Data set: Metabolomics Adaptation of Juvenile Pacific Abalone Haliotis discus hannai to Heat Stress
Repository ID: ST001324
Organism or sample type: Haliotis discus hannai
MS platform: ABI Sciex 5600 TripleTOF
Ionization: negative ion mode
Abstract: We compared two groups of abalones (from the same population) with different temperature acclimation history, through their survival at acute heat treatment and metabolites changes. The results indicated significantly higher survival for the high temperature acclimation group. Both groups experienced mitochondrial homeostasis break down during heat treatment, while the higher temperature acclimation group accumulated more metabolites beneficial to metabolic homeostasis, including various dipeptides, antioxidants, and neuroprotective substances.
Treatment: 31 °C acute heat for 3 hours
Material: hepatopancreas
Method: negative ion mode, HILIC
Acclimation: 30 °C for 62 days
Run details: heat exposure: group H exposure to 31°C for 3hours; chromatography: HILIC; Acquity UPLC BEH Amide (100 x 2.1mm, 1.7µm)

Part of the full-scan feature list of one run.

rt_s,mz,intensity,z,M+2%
47,349.891,3.1e3,-,-
47,513.292,2.4e3,-,-
48,335.237,1.9e5,1,-
48,353.250,1.8e5,-,-
48,333.224,9.7e4,-,-
48,287.178,8.0e3,-,-
48,162.029,8.0e3,-,-
48,206.022,7.6e3,-,-
48,564.260,6.4e3,-,-
48,587.256,5.4e3,-,-
48,298.070,4.2e3,-,-
48,531.343,3.3e3,-,-
48,281.114,8.4e4,1,4
48,557.360,1.1e4,-,-
48,178.059,1.1e4,-,-
48,573.345,8.1e3,-,-
48,514.350,7.6e3,-,-
48,529.321,5.2e3,-,-
48,434.247,2.9e3,-,-
48,575.343,2.8e3,-,-
48,535.301,2.2e3,-,-
49,273.943,8.5e3,-,-
49,487.332,6.4e3,-,-
49,581.422,4.3e3,-,-
49,248.070,3.9e3,-,-
49,275.035,3.7e3,-,-
50,431.247,1.5e4,1,-
50,561.324,6.5e3,-,-
50,522.290,4.5e3,-,-
50,454.184,8.4e3,-,-
50,265.954,5.5e3,-,-
50,306.095,4.2e3,-,-
50,451.349,3.7e3,-,-
50,282.269,3.6e3,-,-
50,405.065,3.5e3,-,-
50,404.057,3.2e3,-,-
50,261.150,3.0e3,-,-
50,264.139,2.4e3,-,-
51,337.135,2.6e5,1,-
51,241.085,3.1e4,-,-
51,190.059,2.7e4,-,-
51,307.123,2.0e4,-,-
51,489.189,9.3e3,-,-
51,112.959,8.9e3,-,-
51,372.125,4.5e3,-,-
51,258.093,3.1e3,-,-
51,374.086,2.5e3,-,-
52,385.263,1.3e5,-,-
52,76.973,2.1e4,-,-
52,466.104,1.2e4,-,-
52,270.059,1.1e4,-,-
52,264.978,8.0e3,-,-
52,195.017,7.4e3,-,-
52,411.168,4.4e3,-,-
52,75.965,4.3e3,-,-
52,137.033,4.0e3,-,-
52,250.156,3.4e3,-,-
52,153.062,2.7e3,-,-
52,226.172,2.7e3,-,-
52,254.997,2.6e3,-,-
52,145.056,2.2e3,-,-
52,115.081,2.2e3,-,-
52,421.243,8.6e4,1,-
52,515.332,8.0e4,1,-
52,448.262,7.3e4,1,-
52,549.320,2.2e4,1,9
52,415.239,1.7e4,-,-
52,445.288,1.0e4,1,-
52,260.108,9.7e3,-,-
52,509.250,8.3e3,1,-
52,424.244,7.3e3,-,-
52,371.210,7.2e3,-,-
52,203.031,6.5e3,-,-
52,506.253,6.0e3,-,-
52,280.076,5.9e3,-,-
52,211.069,5.3e3,-,-
52,158.068,5.1e3,-,-
52,285.196,4.8e3,-,-
52,143.114,4.7e3,-,-
52,148.046,4.3e3,-,-
52,288.107,3.7e3,-,-
52,169.094,3.5e3,-,-
52,138.977,2.7e3,-,-
52,119.022,2.5e3,-,-
52,89.028,2.4e3,-,-
52,219.185,2.2e3,-,-
52,342.098,2.2e3,-,-
52,229.165,2.1e3,-,-
53,478.239,1.3e4,1,-
53,377.069,1.1e4,1,-
53,315.101,9.0e3,1,-
53,199.038,4.2e3,-,-
53,453.216,4.1e3,-,-
53,349.253,3.8e3,-,-
53,240.971,3.7e3,-,-
53,289.194,3.6e3,-,-
53,326.199,3.1e3,-,-
53,284.284,2.4e3,-,-
53,239.072,2.4e3,-,-
53,309.019,2.3e3,-,-
53,426.249,2.2e3,-,-
53,163.048,1.1e5,1,3
53,91.059,6.8e4,1,-
53,95.956,3.0e4,-,-
53,94.985,2.6e4,-,-
53,276.103,1.4e4,-,-
53,328.175,1.0e4,-,-
53,204.007,1.0e4,-,-
53,81.956,8.8e3,-,-
53,313.196,8.4e3,-,-
53,265.159,6.5e3,-,-
53,123.985,6.1e3,-,-
53,349.084,4.2e3,-,-
53,309.221,3.5e3,-,-
53,234.998,2.6e3,-,-
53,228.007,2.6e3,-,-
53,243.208,2.2e3,-,-
54,467.193,4.0e4,1,-
54,465.194,3.6e4,-,-
54,330.185,1.2e4,-,-
54,229.050,8.3e3,-,-
54,345.109,6.1e3,-,-
54,106.985,4.8e3,-,-
54,390.287,4.4e3,-,-
54,221.093,4.2e3,-,-
54,266.958,3.7e3,-,-
54,370.058,3.7e3,-,-
54,426.255,3.1e3,-,-
54,223.891,3.1e3,-,-
54,167.987,3.0e3,-,-
55,434.128,1.3e4,1,53
55,352.202,7.5e3,-,-
55,292.079,6.8e3,-,-
55,396.229,5.0e3,-,-
55,412.108,2.8e3,-,-
55,221.895,2.4e3,-,-
55,737.539,2.2e3,-,-
55,427.097,2.2e3,-,-
55,410.112,2.2e3,-,-
55,162.848,1.3e4,-,-
55,158.852,1.3e4,-,-
55,78.684,8.2e3,-,-
55,532.286,3.4e3,-,-
56,78.922,3.3e6,-,-
56,182.833,2.2e4,-,-
56,356.818,6.8e3,-,-
56,175.879,5.4e3,-,-
56,242.759,3.9e3,-,-
57,80.921,4.3e6,-,-
57,160.849,2.4e4,-,-
57,177.877,1.1e4,-,-
57,180.835,1.1e4,-,-
57,240.763,9.4e3,-,-
57,276.833,9.3e3,-,-
57,274.836,9.2e3,-,-
57,185.021,5.5e3,-,-
57,354.821,5.0e3,-,-
57,358.816,4.8e3,-,-
57,286.755,3.9e3,-,-
57,224.893,3.9e3,-,-
57,272.835,3.4e3,-,-
57,411.137,3.4e3,-,-
57,317.896,3.3e3,-,-
57,491.051,3.1e3,1,-
57,198.809,2.7e3,-,-
57,371.794,2.6e3,-,-
57,373.793,2.5e3,-,-
57,862.576,2.2e3,-,-
57,238.764,1.2e4,-,-
57,184.830,1.1e4,-,-
57,531.280,8.8e3,-,-
57,179.875,6.4e3,-,-
57,356.815,5.0e3,-,-
57,313.037,3.0e3,-,-
57,278.832,2.7e3,-,-
57,481.191,2.6e3,-,-
57,295.934,2.5e3,-,-
57,288.751,2.3e3,-,-
58,580.227,4.2e4,1,94
58,178.852,7.8e3,-,-
58,80.676,6.3e3,-,-
58,226.892,4.7e3,-,-
58,236.766,4.0e3,-,-
58,245.771,3.0e3,-,-
59,367.232,8.1e3,1,-
59,621.286,5.0e3,-,-
59,136.935,4.8e3,-,-
59,362.254,4.2e3,-,-
59,500.296,3.9e3,-,-
59,134.938,3.8e3,-,-
59,404.078,2.9e3,-,-
59,303.900,1.2e4,-,-
59,372.234,7.1e3,-,-
59,142.923,5.5e3,-,-
59,624.286,5.0e3,1,-
59,339.993,3.5e3,-,-
59,307.099,3.4e3,-,-
59,243.777,3.2e3,-,-
59,456.133,2.2e3,-,-
60,99.929,7.5e3,-,-
